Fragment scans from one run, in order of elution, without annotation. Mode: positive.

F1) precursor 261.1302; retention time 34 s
112.0486 | 6
118.9203 | 5
120.0828 | 5
135.0532 | 10
136.0609 | 9
136.0782 | 9
148.0642 | 9
152.9017 | 7
154.9367 | 5
162.9676 | 5
174.9361 | 5
178.0710 | 5
180.9088 | 9
187.9195 | 7
201.9321 | 5
219.1120 | 5
232.8641 | 10
242.8647 | 7
249.8691 | 5
250.8779 | 17
258.8529 | 5
261.1293 | 100

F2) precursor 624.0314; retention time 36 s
331.9531 | 2
351.9574 | 1
393.9689 | 3
413.9743 | 2
415.9704 | 2
455.9865 | 2
475.9909 | 2
477.9879 | 4
540.0048 | 10
541.0062 | 1
558.0149 | 4
622.0287 | 100
624.0313 | 2

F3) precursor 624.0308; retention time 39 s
331.9532 | 2
351.9590 | 1
393.9693 | 3
413.9749 | 2
415.9711 | 1
455.9851 | 2
475.9912 | 2
477.9872 | 5
540.0040 | 13
541.0060 | 1
558.0149 | 4
622.0286 | 100
624.0305 | 2

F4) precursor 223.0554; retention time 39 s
81.0582 | 8
96.9428 | 8
103.0504 | 10
107.0585 | 41
108.0680 | 80
109.0699 | 14
120.0819 | 13
121.0271 | 14
137.9632 | 9
149.0222 | 98
150.0243 | 23
152.0745 | 10
158.0695 | 13
159.9669 | 12
170.0687 | 12
179.9137 | 9
184.0781 | 9
185.0825 | 73
186.0889 | 100
187.0941 | 17
221.0578 | 14
223.0567 | 19

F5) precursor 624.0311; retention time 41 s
331.9526 | 2
351.9571 | 2
393.9699 | 3
413.9751 | 2
415.9691 | 2
455.9865 | 3
457.9797 | 1
475.9916 | 3
477.9872 | 5
540.0047 | 12
541.0076 | 2
558.0150 | 4
622.0286 | 100
624.0310 | 2

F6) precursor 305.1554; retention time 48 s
95.0887 | 5
110.0712 | 4
116.0150 | 7
117.9723 | 4
132.0805 | 4
142.0365 | 9
162.0150 | 4
169.0578 | 6
170.0699 | 4
173.8756 | 6
185.0822 | 8
186.0902 | 11
186.1308 | 4
186.9834 | 5
187.0877 | 5
188.0703 | 9
206.0253 | 6
207.0156 | 6
221.0513 | 6
223.0532 | 19
232.1437 | 5
305.1552 | 100

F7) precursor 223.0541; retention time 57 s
96.9389 | 13
97.9376 | 13
97.9698 | 10
98.9711 | 11
104.8561 | 15
107.0586 | 44
108.0684 | 53
120.0777 | 10
121.0249 | 11
137.9559 | 11
149.0233 | 100
150.0264 | 10
151.0231 | 12
159.0754 | 12
169.0618 | 21
170.0725 | 10
171.0641 | 11
185.0796 | 64
186.0881 | 54
187.0908 | 31
196.9439 | 11
221.0551 | 13

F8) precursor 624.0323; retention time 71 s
289.9431 | 1
331.9533 | 1
351.9586 | 1
393.9690 | 3
413.9755 | 2
415.9710 | 2
455.9861 | 3
475.9915 | 3
477.9873 | 5
540.0048 | 12
541.0057 | 2
558.0143 | 4
622.0288 | 100
624.0322 | 2

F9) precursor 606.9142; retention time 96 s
86.9696 | 10
105.0353 | 11
136.0615 | 100
164.0585 | 11
178.0697 | 18
190.0699 | 11
258.9903 | 10
316.7960 | 12
328.9537 | 10
329.8339 | 12
330.8502 | 10
366.9181 | 11
382.9663 | 13
402.1577 | 10
408.9439 | 11
420.7888 | 12
447.8835 | 16
464.8929 | 12
475.8820 | 16
483.9946 | 11
494.8872 | 10
508.0851 | 14

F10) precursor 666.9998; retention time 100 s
136.0712 | 2
244.9227 | 2
270.0364 | 2
351.9565 | 2
393.9785 | 3
424.9419 | 3
460.9756 | 2
477.9857 | 4
489.2390 | 3
510.0048 | 2
540.0063 | 12
562.0814 | 2
582.0162 | 2
602.0190 | 3
603.0133 | 2
621.8383 | 3
621.9573 | 3
622.0258 | 100
622.1169 | 3
623.0290 | 16
623.1277 | 3
624.0411 | 3

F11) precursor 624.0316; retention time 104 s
289.9436 | 1
331.9521 | 2
351.9580 | 1
393.9685 | 3
413.9748 | 2
415.9715 | 2
455.9856 | 3
475.9916 | 3
477.9876 | 5
540.0043 | 12
541.0060 | 2
558.0140 | 5
622.0289 | 100
624.0312 | 2

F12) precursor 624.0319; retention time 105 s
289.9424 | 1
331.9522 | 2
351.9594 | 1
393.9684 | 3
413.9753 | 2
415.9714 | 2
455.9865 | 2
475.9923 | 4
477.9881 | 5
540.0049 | 13
541.0065 | 2
558.0143 | 4
622.0289 | 100
624.0322 | 2

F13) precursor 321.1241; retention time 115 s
110.0899 | 15
112.0864 | 14
129.1000 | 13
136.0608 | 100
148.0635 | 17
164.0548 | 24
176.0537 | 19
178.0733 | 58
188.0762 | 18
192.8865 | 14
206.0673 | 15
217.0864 | 14
239.9614 | 16
245.9909 | 15
250.8772 | 28
256.9024 | 14
265.9104 | 14
267.8826 | 24
268.8875 | 56
285.8959 | 19
292.8816 | 14
312.8346 | 17

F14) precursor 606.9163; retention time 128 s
135.0516 | 12
136.0603 | 100
137.0670 | 14
164.0583 | 17
168.9982 | 11
197.1084 | 11
226.1199 | 18
329.8304 | 13
330.8452 | 18
347.1859 | 15
347.8483 | 20
348.8631 | 16
366.9144 | 17
367.8402 | 12
367.9279 | 11
371.1338 | 11
376.2057 | 16
384.8642 | 11
425.8623 | 11
432.9490 | 12
480.9530 | 14
560.9136 | 16

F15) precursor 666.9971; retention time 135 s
136.0596 | 3
282.1772 | 4
289.9585 | 4
289.9872 | 3
315.9193 | 3
378.9442 | 3
393.9611 | 6
415.9588 | 3
439.8670 | 3
451.4949 | 3
456.0510 | 3
477.9883 | 5
520.2683 | 3
540.0026 | 17
540.0650 | 3
558.0198 | 7
602.0288 | 4
604.3270 | 3
622.0280 | 100
622.1383 | 4
623.0255 | 15
624.0318 | 6

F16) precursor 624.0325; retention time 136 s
331.9531 | 2
351.9588 | 1
393.9692 | 4
413.9755 | 2
415.9719 | 2
455.9857 | 2
475.9919 | 3
477.9881 | 5
540.0046 | 12
541.0065 | 1
558.0139 | 5
622.0287 | 100
624.0319 | 2

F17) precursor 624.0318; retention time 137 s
289.9416 | 1
331.9525 | 2
351.9597 | 2
393.9698 | 4
413.9747 | 2
415.9714 | 2
455.9854 | 3
457.9823 | 1
475.9920 | 3
477.9871 | 5
540.0052 | 13
541.0078 | 1
558.0144 | 4
622.0292 | 100
624.0327 | 2

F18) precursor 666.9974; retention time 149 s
178.0672 | 4
246.9865 | 4
313.1731 | 4
318.0853 | 4
351.9595 | 5
375.4043 | 4
391.9824 | 4
393.9802 | 9
460.7452 | 4
466.0983 | 4
475.9936 | 4
477.9797 | 9
478.0483 | 4
494.0122 | 4
540.0021 | 11
558.0112 | 5
596.4320 | 4
602.0161 | 11
622.0273 | 100
622.1150 | 5
623.0304 | 22
624.0247 | 10

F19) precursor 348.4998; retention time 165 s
100.9664 | 45
129.1000 | 47
136.0592 | 100
137.0607 | 47
141.9676 | 52
153.1033 | 59
173.1214 | 52
181.1020 | 53
182.1278 | 45
183.1461 | 53
188.1129 | 57
189.0437 | 55
200.1510 | 49
214.0132 | 48
218.0099 | 52
250.8595 | 47
262.8626 | 50
263.0625 | 47
285.1736 | 49
286.8680 | 44
305.1312 | 46
305.1764 | 48

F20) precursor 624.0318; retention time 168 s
331.9532 | 2
351.9575 | 1
393.9690 | 2
413.9763 | 1
415.9720 | 2
455.9851 | 3
475.9914 | 3
477.9875 | 4
540.0048 | 11
541.0060 | 1
558.0142 | 4
622.0289 | 100
624.0316 | 2

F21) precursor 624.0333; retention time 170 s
331.9521 | 2
351.9602 | 1
393.9684 | 3
413.9747 | 1
415.9709 | 2
455.9858 | 3
475.9921 | 3
477.9885 | 4
540.0049 | 11
541.0059 | 2
558.0146 | 3
622.0290 | 100
624.0325 | 3

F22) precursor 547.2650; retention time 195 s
127.0889 | 17
129.1019 | 66
133.0630 | 18
155.0783 | 20
159.1113 | 100
171.1117 | 20
182.0675 | 17
184.1053 | 16
187.1057 | 19
190.1469 | 16
199.1077 | 48
201.1129 | 16
210.1582 | 18
211.1403 | 19
217.0830 | 26
226.1137 | 20
227.1035 | 47
235.0926 | 21
284.1242 | 22
294.0534 | 20
345.6768 | 16
377.1501 | 17

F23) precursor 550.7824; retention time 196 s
126.0914 | 12
129.1016 | 54
159.1129 | 100
160.1143 | 13
167.0899 | 14
169.0975 | 12
187.1075 | 43
199.1054 | 32
204.0647 | 16
212.1011 | 21
227.1015 | 13
228.1705 | 12
247.1259 | 20
292.0868 | 16
303.2455 | 12
310.1205 | 14
323.1691 | 18
337.1982 | 12
391.2118 | 12
400.7080 | 12
472.7569 | 12
480.6599 | 13

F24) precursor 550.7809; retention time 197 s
110.0691 | 14
129.1032 | 69
132.1042 | 19
159.1125 | 100
184.1085 | 24
187.1050 | 21
195.0763 | 33
199.1073 | 47
203.0644 | 15
209.0897 | 16
212.1027 | 31
214.1241 | 16
226.1230 | 17
227.1060 | 38
228.1061 | 20
230.0810 | 16
238.1315 | 17
243.1416 | 32
370.2087 | 14
378.1733 | 14
438.2328 | 14
439.2634 | 15

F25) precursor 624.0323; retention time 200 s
331.9522 | 2
351.9596 | 1
393.9693 | 3
413.9767 | 2
415.9701 | 2
455.9866 | 3
457.9799 | 1
475.9928 | 3
477.9874 | 4
540.0051 | 12
541.0065 | 1
558.0145 | 4
622.0289 | 100
624.0319 | 2

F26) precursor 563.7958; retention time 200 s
116.0674 | 30
127.0865 | 46
129.1005 | 100
141.1020 | 29
155.0802 | 67
169.0967 | 46
169.1316 | 29
199.1087 | 60
201.0679 | 34
226.1175 | 38
227.1038 | 69
240.1339 | 35
250.1188 | 33
257.1585 | 42
258.1433 | 37
275.1720 | 31
427.1623 | 32
450.1759 | 31
468.1900 | 33
526.2291 | 34
543.8140 | 31
544.3135 | 40

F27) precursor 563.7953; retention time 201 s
116.0714 | 43
127.0850 | 41
129.1018 | 100
130.0872 | 28
155.0806 | 87
173.0731 | 53
173.1298 | 45
185.0900 | 30
199.1070 | 57
201.0727 | 39
222.1238 | 28
226.1185 | 45
227.1021 | 88
230.1511 | 31
240.1337 | 50
257.1622 | 39
258.1475 | 28
259.1301 | 29
268.1308 | 28
312.1570 | 36
358.2095 | 28
367.1407 | 29

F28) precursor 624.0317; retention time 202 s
289.9420 | 1
331.9536 | 1
351.9590 | 1
393.9685 | 2
413.9752 | 1
415.9708 | 2
455.9858 | 2
475.9924 | 2
477.9872 | 4
540.0042 | 12
541.0077 | 2
558.0143 | 4
622.0288 | 100
624.0309 | 2

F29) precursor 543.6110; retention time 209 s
110.0691 | 26
127.0534 | 34
129.1059 | 28
145.0608 | 23
169.0939 | 32
171.0809 | 24
185.0891 | 30
213.0873 | 100
226.1544 | 68
246.1763 | 35
258.1428 | 27
277.0930 | 32
284.1222 | 95
286.1389 | 24
303.1135 | 26
357.1695 | 33
376.9956 | 24
383.1888 | 26
427.2480 | 25
436.1711 | 24
471.3286 | 47
497.2239 | 80

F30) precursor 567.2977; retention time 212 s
108.0444 | 9
129.1024 | 13
155.0817 | 7
156.0106 | 100
157.0126 | 9
169.0955 | 9
183.1450 | 5
187.1030 | 5
201.0688 | 7
201.1203 | 5
209.0901 | 5
211.1437 | 6
227.1012 | 10
240.1332 | 6
275.1688 | 5
285.0199 | 90
286.0224 | 6
287.0154 | 15
427.1603 | 5
468.1848 | 5
540.2452 | 5
543.8101 | 5

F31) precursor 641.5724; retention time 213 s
110.0702 | 24
115.0851 | 16
129.1021 | 100
155.0795 | 34
198.1211 | 26
199.1060 | 57
209.0919 | 23
212.1417 | 19
216.1333 | 96
226.1183 | 31
227.1006 | 37
230.1473 | 18
256.1628 | 33
269.1232 | 39
285.0204 | 21
297.1909 | 43
315.2020 | 52
316.2037 | 22
342.1722 | 17
370.1742 | 36
412.2537 | 20
602.0164 | 17

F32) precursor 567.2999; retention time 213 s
92.0486 | 4
108.0440 | 12
120.0805 | 2
129.1029 | 9
130.0180 | 2
141.1003 | 2
155.0807 | 4
156.0108 | 100
157.0131 | 5
158.0064 | 2
169.0930 | 2
173.1267 | 2
183.1095 | 2
199.1040 | 2
201.0670 | 3
226.1183 | 3
272.1606 | 2
285.0197 | 88
286.0237 | 7
287.0162 | 14
374.1787 | 2
427.1594 | 2

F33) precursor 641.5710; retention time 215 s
115.0844 | 19
129.1015 | 100
155.0802 | 21
198.1228 | 22
199.1070 | 38
216.1336 | 51
226.1176 | 35
227.1034 | 42
227.1357 | 15
230.1499 | 12
256.1629 | 25
269.1237 | 27
297.1911 | 26
315.2018 | 82
325.1507 | 18
342.1787 | 13
352.1649 | 13
359.1407 | 12
498.2695 | 25
540.3083 | 19
593.3320 | 12
611.3466 | 15

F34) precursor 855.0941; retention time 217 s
115.0847 | 30
129.1022 | 50
183.1485 | 38
186.0779 | 29
199.1075 | 37
216.1339 | 51
226.1173 | 46
227.1036 | 22
256.1656 | 35
258.0903 | 22
276.0978 | 23
285.0225 | 39
287.2086 | 22
297.1943 | 32
315.2016 | 100
377.1474 | 54
498.2644 | 22
540.3079 | 27
576.3271 | 21
586.3123 | 22
593.3455 | 23
812.3903 | 28

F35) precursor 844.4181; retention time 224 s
115.0854 | 23
129.1012 | 100
130.1077 | 14
155.0810 | 23
198.1258 | 19
199.1072 | 32
216.1324 | 58
226.1171 | 30
227.1047 | 28
240.1322 | 13
256.1652 | 33
297.1907 | 20
315.2012 | 64
315.2403 | 13
316.2034 | 12
370.1799 | 25
480.7207 | 13
481.2567 | 15
487.2342 | 13
568.2902 | 23
583.3683 | 12
677.8869 | 13

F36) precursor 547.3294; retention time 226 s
110.0728 | 21
121.0821 | 20
129.1015 | 100
130.0858 | 20
133.0857 | 47
136.0750 | 52
157.1351 | 17
168.0978 | 17
169.0966 | 21
177.1117 | 18
185.1277 | 26
187.0731 | 18
213.0862 | 30
215.1361 | 18
225.1212 | 17
240.1339 | 19
244.1281 | 28
253.1168 | 18
295.2090 | 23
323.1752 | 18
469.2410 | 17
484.7957 | 20

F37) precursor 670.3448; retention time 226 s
120.0758 | 19
129.1027 | 48
155.0814 | 19
187.1084 | 19
199.1073 | 24
226.1166 | 32
227.1052 | 20
250.1159 | 30
256.1673 | 20
268.1292 | 18
315.1946 | 19
323.1735 | 24
378.1982 | 32
380.1974 | 19
427.1524 | 20
486.1951 | 17
488.2084 | 18
513.2559 | 22
602.3062 | 20
622.0272 | 100
623.0359 | 46
663.3635 | 19

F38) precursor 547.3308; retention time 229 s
120.0821 | 20
129.1017 | 62
133.0845 | 100
141.0597 | 23
177.1129 | 38
184.1060 | 18
187.1450 | 23
200.1369 | 19
213.0854 | 38
215.1388 | 18
221.1340 | 23
223.1083 | 20
226.1197 | 28
227.0997 | 21
244.1285 | 25
244.1739 | 17
258.1303 | 18
272.1608 | 17
331.2040 | 23
351.1644 | 19
382.2214 | 17
510.5935 | 18

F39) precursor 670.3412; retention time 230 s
129.1036 | 50
136.0755 | 22
137.0878 | 16
145.0610 | 18
155.0790 | 20
159.0784 | 17
183.1452 | 20
197.1784 | 16
199.1074 | 19
199.1343 | 21
201.1271 | 17
226.1517 | 17
230.1533 | 21
329.2138 | 21
343.2394 | 20
372.1881 | 16
378.9331 | 16
550.2974 | 19
568.2867 | 16
622.0320 | 100
623.0280 | 55
624.0299 | 22

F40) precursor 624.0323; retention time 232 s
289.9428 | 1
290.9266 | 1
331.9527 | 2
351.9584 | 2
393.9682 | 4
413.9748 | 3
415.9714 | 2
455.9863 | 3
475.9932 | 3
477.9882 | 6
540.0053 | 13
541.0072 | 2
558.0149 | 5
622.0291 | 100
624.0320 | 2

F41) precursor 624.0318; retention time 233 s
289.9423 | 1
331.9523 | 2
351.9605 | 1
393.9689 | 3
413.9763 | 2
415.9703 | 2
455.9883 | 2
457.9799 | 1
475.9923 | 4
477.9878 | 5
540.0045 | 13
541.0058 | 2
558.0159 | 4
622.0285 | 100
624.0326 | 2

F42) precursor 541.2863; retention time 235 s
102.0520 | 17
110.0719 | 24
120.0795 | 17
129.1024 | 15
141.1021 | 28
156.0770 | 100
169.0956 | 70
173.0889 | 14
183.1482 | 19
201.0861 | 20
211.1431 | 14
213.0853 | 14
223.0869 | 14
249.1242 | 19
298.1424 | 18
328.9144 | 13
355.1660 | 16
423.2296 | 39
424.2380 | 20
425.2236 | 15
475.2973 | 13
485.2486 | 17

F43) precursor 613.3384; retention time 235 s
110.0726 | 3
129.0640 | 4
129.1029 | 4
130.1032 | 3
136.0746 | 4
155.0834 | 4
169.1328 | 3
192.1063 | 4
199.1055 | 3
200.1051 | 3
201.1251 | 3
226.1145 | 4
227.1019 | 7
230.1486 | 4
248.1606 | 3
297.2114 | 3
403.2679 | 3
448.2827 | 3
484.6776 | 3
565.2982 | 3
587.2832 | 3
613.3375 | 100

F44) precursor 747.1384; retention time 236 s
129.1014 | 100
130.1035 | 30
136.0731 | 37
155.0814 | 36
169.1315 | 35
197.1261 | 44
226.1579 | 25
227.1019 | 37
230.1513 | 54
250.1184 | 27
269.1261 | 27
323.1689 | 36
370.6998 | 40
393.2100 | 38
406.2044 | 29
421.7263 | 36
464.2888 | 26
492.2797 | 86
547.2839 | 27
643.3352 | 39
740.3893 | 58
741.3876 | 47

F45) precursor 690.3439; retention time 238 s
129.1017 | 57
136.0750 | 25
166.0834 | 20
169.1326 | 82
183.1436 | 28
195.1044 | 20
196.0593 | 20
197.1280 | 44
215.1030 | 24
227.1062 | 22
240.1282 | 23
258.1065 | 21
263.0999 | 42
280.1291 | 54
311.1720 | 39
312.1540 | 100
313.1547 | 24
334.1625 | 20
476.2471 | 40
477.2564 | 29
540.0023 | 25
602.0232 | 36

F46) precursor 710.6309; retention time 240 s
120.0797 | 56
129.1015 | 100
139.0849 | 18
155.0797 | 25
169.1335 | 43
185.0966 | 39
197.1264 | 28
198.1256 | 24
201.0857 | 18
207.1127 | 24
213.1247 | 20
226.1197 | 47
230.1501 | 34
231.0983 | 19
244.1319 | 33
258.1005 | 20
268.1285 | 28
376.1714 | 18
378.1994 | 26
415.7282 | 20
434.2036 | 21
606.2918 | 19

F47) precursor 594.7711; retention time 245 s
120.0793 | 40
129.1018 | 41
136.0754 | 100
155.0813 | 14
160.0711 | 10
166.0835 | 13
167.0837 | 15
187.1100 | 11
195.1148 | 11
199.0690 | 27
201.1253 | 10
223.1093 | 56
226.1192 | 12
231.1109 | 10
240.1326 | 12
254.1504 | 18
259.1284 | 11
316.1231 | 14
352.1500 | 14
380.1432 | 14
400.2143 | 11
523.1901 | 16

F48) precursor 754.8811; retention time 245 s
129.0679 | 20
129.1022 | 100
136.0752 | 53
169.1333 | 31
171.0746 | 23
185.0947 | 21
192.1026 | 21
227.1057 | 22
230.1475 | 40
250.1193 | 17
252.1329 | 20
265.1117 | 19
269.1268 | 18
295.1722 | 19
318.1392 | 22
378.2004 | 19
393.2106 | 17
401.1854 | 17
492.2807 | 55
493.2827 | 18
503.2772 | 17
647.3640 | 18

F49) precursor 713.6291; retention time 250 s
116.0693 | 30
129.1012 | 83
155.0824 | 44
169.1346 | 72
197.1270 | 100
198.1301 | 25
214.1536 | 27
226.1185 | 25
227.1028 | 31
230.1513 | 44
247.1232 | 26
254.1488 | 27
318.1436 | 50
329.2169 | 28
341.1463 | 29
378.1997 | 32
415.7316 | 25
433.2216 | 26
469.2337 | 33
632.3796 | 30
661.3622 | 42
677.8751 | 27

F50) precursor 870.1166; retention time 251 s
129.1021 | 46
167.0833 | 14
169.1331 | 42
197.1276 | 100
198.1304 | 20
199.1078 | 22
226.1205 | 20
227.1037 | 18
230.1466 | 22
296.1962 | 56
323.1715 | 18
461.2453 | 17
609.2907 | 20
621.3304 | 15
621.8244 | 20
643.3445 | 15
658.3297 | 16
665.7470 | 16
740.3939 | 16
755.3861 | 22
856.4414 | 16
857.4459 | 16

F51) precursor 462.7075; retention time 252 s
110.0705 | 58
111.0709 | 6
119.0480 | 14
120.0797 | 42
136.0757 | 100
137.0786 | 15
166.0861 | 28
167.0880 | 6
181.1079 | 15
213.0784 | 6
221.1021 | 6
225.1078 | 7
235.0824 | 8
237.1260 | 7
253.0929 | 62
254.0934 | 7
329.1429 | 6
346.1304 | 7
364.1234 | 42
382.1336 | 38
383.1370 | 9
449.2119 | 6

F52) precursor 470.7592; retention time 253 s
110.0717 | 8
120.0805 | 100
129.1011 | 16
136.0725 | 8
147.1131 | 13
162.0935 | 11
171.1111 | 34
182.1020 | 13
186.1201 | 11
207.1181 | 8
233.1626 | 12
234.1622 | 9
237.1251 | 10
248.1598 | 13
249.1658 | 8
261.1567 | 8
310.1579 | 7
346.1776 | 11
349.2096 | 11
359.1907 | 12
428.2534 | 11
446.2569 | 28

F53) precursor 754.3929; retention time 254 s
116.0680 | 19
129.1014 | 100
136.0768 | 24
155.0814 | 39
169.1330 | 26
173.1313 | 19
201.0698 | 20
227.1026 | 39
230.1474 | 54
237.1219 | 19
265.1139 | 22
268.1281 | 19
378.1979 | 43
393.2101 | 31
428.7195 | 20
438.2264 | 21
492.2796 | 67
493.2845 | 19
504.2524 | 19
547.2800 | 25
601.3182 | 23
658.3372 | 27

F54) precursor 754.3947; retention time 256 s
129.1016 | 100
136.0750 | 40
155.0809 | 33
192.1036 | 21
201.0683 | 25
230.1491 | 35
250.1207 | 21
268.1331 | 24
312.1534 | 24
323.1727 | 24
378.1990 | 62
378.7018 | 24
393.2111 | 35
419.1912 | 23
428.7278 | 23
474.2693 | 25
492.2808 | 64
493.2839 | 44
601.3149 | 22
658.3398 | 35
659.3417 | 19
688.4011 | 27

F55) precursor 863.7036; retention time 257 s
120.0798 | 20
171.1093 | 21
173.1282 | 100
183.1487 | 62
185.0937 | 21
198.1257 | 17
201.1235 | 61
202.1271 | 20
211.1408 | 32
212.1031 | 19
228.1352 | 16
240.1321 | 17
243.1069 | 30
244.1143 | 19
252.1359 | 37
272.1611 | 47
276.1176 | 18
325.1877 | 32
373.2066 | 20
441.2802 | 17
453.2469 | 26
552.3073 | 20

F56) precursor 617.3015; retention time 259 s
110.0716 | 25
116.0692 | 33
120.0796 | 28
129.1012 | 55
136.0741 | 26
155.0809 | 17
159.0780 | 16
159.1134 | 19
161.0879 | 30
166.0598 | 17
169.0607 | 16
187.0697 | 16
235.1169 | 17
237.1226 | 72
238.1283 | 19
413.9767 | 16
455.9864 | 24
475.9897 | 19
477.9862 | 26
540.0015 | 100
558.0168 | 21
604.3201 | 16

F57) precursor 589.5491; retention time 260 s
110.0696 | 24
129.1008 | 38
136.0746 | 100
143.1190 | 27
159.1110 | 41
184.1061 | 22
186.1234 | 41
187.1072 | 30
195.0746 | 33
198.0865 | 28
200.1422 | 18
209.0904 | 20
216.1322 | 32
229.1521 | 22
256.1355 | 20
300.1633 | 19
301.1728 | 27
323.1699 | 21
343.1867 | 20
357.7697 | 20
371.2240 | 23
458.2218 | 19

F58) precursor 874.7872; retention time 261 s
129.1020 | 15
169.1334 | 47
170.1353 | 12
197.1284 | 100
198.1295 | 34
201.1232 | 10
227.1005 | 13
260.1178 | 12
272.1509 | 10
278.1821 | 12
296.1953 | 34
466.2238 | 14
543.7640 | 10
547.2889 | 15
601.3175 | 16
621.3180 | 11
642.3536 | 14
660.3676 | 24
661.3690 | 12
691.3644 | 14
755.3920 | 38
756.3933 | 15

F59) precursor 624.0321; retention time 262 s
287.9455 | 1
289.9420 | 1
331.9525 | 2
351.9593 | 1
393.9688 | 3
413.9755 | 2
415.9715 | 2
455.9857 | 3
475.9931 | 4
477.9883 | 5
540.0048 | 14
541.0065 | 2
558.0152 | 5
622.0290 | 100
624.0309 | 2

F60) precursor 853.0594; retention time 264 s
104.0526 | 60
167.0813 | 18
173.0912 | 20
185.0918 | 24
235.0551 | 22
238.1180 | 27
256.1282 | 33
258.0900 | 19
292.0780 | 48
305.0984 | 81
339.1631 | 28
357.1773 | 23
402.2427 | 28
408.1061 | 56
431.1398 | 49
465.1280 | 100
466.1308 | 20
485.2314 | 31
536.1657 | 30
588.3066 | 26
674.3362 | 21
768.8923 | 28

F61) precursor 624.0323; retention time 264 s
289.9428 | 1
331.9530 | 1
373.9629 | 1
393.9685 | 3
413.9761 | 2
415.9708 | 2
455.9856 | 2
475.9916 | 3
477.9884 | 4
540.0051 | 10
541.0082 | 2
558.0146 | 4
622.0291 | 100
624.0304 | 2

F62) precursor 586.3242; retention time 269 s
120.0799 | 51
129.1016 | 100
136.0632 | 18
136.0785 | 18
155.0804 | 19
186.0886 | 21
187.0695 | 35
199.1098 | 32
204.1020 | 18
226.1565 | 20
227.1040 | 19
231.1474 | 27
233.1641 | 54
304.1636 | 18
309.1516 | 20
311.2072 | 26
339.2056 | 18
395.1058 | 20
395.1759 | 19
536.3263 | 25
558.0140 | 21
566.3664 | 25

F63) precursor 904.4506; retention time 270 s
129.1015 | 16
195.1134 | 20
198.1214 | 13
199.1080 | 16
226.1180 | 14
227.1028 | 13
230.1069 | 15
240.1252 | 12
256.1674 | 15
357.2101 | 25
358.2110 | 13
380.1516 | 18
420.2207 | 12
454.2675 | 48
455.2727 | 11
551.3153 | 100
552.3148 | 22
566.3690 | 13
652.3657 | 13
689.9083 | 11
731.3497 | 12
800.1745 | 14

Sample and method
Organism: Homo sapiens
Acquired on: maXis
Study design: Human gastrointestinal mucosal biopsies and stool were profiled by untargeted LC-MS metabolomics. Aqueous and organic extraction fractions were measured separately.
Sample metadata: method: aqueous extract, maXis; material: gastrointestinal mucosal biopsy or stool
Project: Human dataset
Keywords: Human, Gastrointestinal tract
Accession: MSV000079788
